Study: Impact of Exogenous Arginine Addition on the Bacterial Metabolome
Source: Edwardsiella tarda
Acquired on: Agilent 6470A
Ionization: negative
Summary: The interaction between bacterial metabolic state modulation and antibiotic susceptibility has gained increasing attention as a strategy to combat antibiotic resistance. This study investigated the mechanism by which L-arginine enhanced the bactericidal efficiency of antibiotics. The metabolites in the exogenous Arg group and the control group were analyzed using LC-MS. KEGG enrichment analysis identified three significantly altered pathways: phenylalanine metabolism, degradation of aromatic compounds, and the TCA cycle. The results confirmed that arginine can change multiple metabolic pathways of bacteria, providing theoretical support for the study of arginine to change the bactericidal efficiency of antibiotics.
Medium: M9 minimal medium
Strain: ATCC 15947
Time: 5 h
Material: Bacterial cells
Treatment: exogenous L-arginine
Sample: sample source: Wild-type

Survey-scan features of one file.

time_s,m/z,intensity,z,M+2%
424,374.906,9.1e5,-,-
424,510.881,4.6e5,-,-
424,311.186,4.0e5,-,-
425,249.113,7.4e5,-,-
425,385.938,6.7e5,-,-
425,480.273,6.7e5,-,-
425,304.914,5.1e5,-,-
425,315.254,3.7e5,-,-
425,244.985,3.5e5,-,-
425,436.254,3.4e5,-,-
425,434.012,3.3e5,-,-
426,453.226,1.8e6,1,-
426,173.925,1.1e6,-,-
427,213.149,2.1e6,-,-
427,281.137,1.0e6,-,-
427,116.904,4.0e5,-,-
427,115.897,3.8e5,-,-
427,295.191,4.5e5,-,-
427,115.923,4.2e5,-,-
428,543.296,1.0e6,1,-
428,313.078,9.0e5,-,-
428,241.180,6.5e5,-,-
428,243.196,4.0e5,-,-
429,451.283,3.6e5,-,-
430,396.242,1.6e6,-,-
430,336.221,5.9e5,-,-
430,112.964,4.7e5,-,-
430,394.199,1.1e6,1,-
430,377.004,1.1e6,-,-
430,287.121,1.0e6,-,-
430,146.996,5.8e5,-,-
431,160.976,2.0e6,-,-
431,327.217,7.4e5,-,-
431,208.097,6.1e5,-,-
431,237.116,3.8e5,-,-
432,438.227,7.7e5,-,-
433,420.213,8.1e5,-,-
433,602.233,4.3e5,-,-
433,337.118,3.4e5,-,-
433,446.905,1.9e6,-,-
433,306.919,1.6e6,-,-
433,418.974,3.7e5,-,-
434,308.915,5.1e5,-,-
434,112.980,5.2e5,-,-
435,288.085,1.4e6,-,-
435,277.180,1.2e6,-,-
435,356.072,1.0e6,-,-
435,112.962,8.2e5,-,-
435,424.060,4.3e5,-,-
435,115.896,4.2e5,-,-
435,345.168,3.8e5,-,-
435,159.946,3.3e5,-,-
435,243.946,3.3e5,-,-
435,112.998,3.3e5,-,-
436,334.091,1.0e6,-,-
437,282.981,5.2e5,-,-
437,116.932,4.1e5,-,-
437,339.166,1.0e6,-,-
437,453.926,4.2e5,-,-
438,185.077,6.3e5,-,-
438,136.862,3.3e5,-,-
439,250.964,4.1e5,-,-
440,116.951,4.1e5,-,-
440,492.273,1.3e6,1,-
440,134.864,6.7e5,-,-
441,247.170,1.1e6,-,-
441,317.951,1.1e6,-,-
441,283.146,3.5e5,-,-
442,482.288,1.2e6,1,-
442,205.159,3.6e5,-,-
442,277.144,1.5e6,-,-
442,438.234,9.1e5,-,-
442,239.067,8.4e5,-,-
442,368.889,3.5e5,-,-
443,387.286,8.1e5,-,-
443,115.924,4.5e5,-,-
443,271.191,3.9e5,-,-
443,265.148,4.9e5,-,-
444,494.288,1.1e6,1,-
445,582.881,8.8e5,-,-
445,198.931,2.1e6,-,-
445,249.963,1.1e6,-,-
445,178.948,4.6e5,-,-
446,464.202,2.7e6,1,-
446,531.270,1.8e6,1,-
446,215.165,1.1e6,-,-
446,132.867,1.0e6,-,-
446,199.170,9.9e5,-,-
446,532.190,7.3e5,-,-
446,442.894,6.4e5,-,-
446,330.762,5.6e5,-,-
446,650.868,5.5e5,-,-
446,328.764,5.3e5,-,-
446,283.153,5.0e5,-,-
446,599.258,4.9e5,-,-
446,318.952,4.0e5,-,-
446,600.178,4.0e5,-,-
446,1011.571,3.6e5,-,-
447,267.196,1.1e6,-,-
447,145.922,4.8e5,-,-
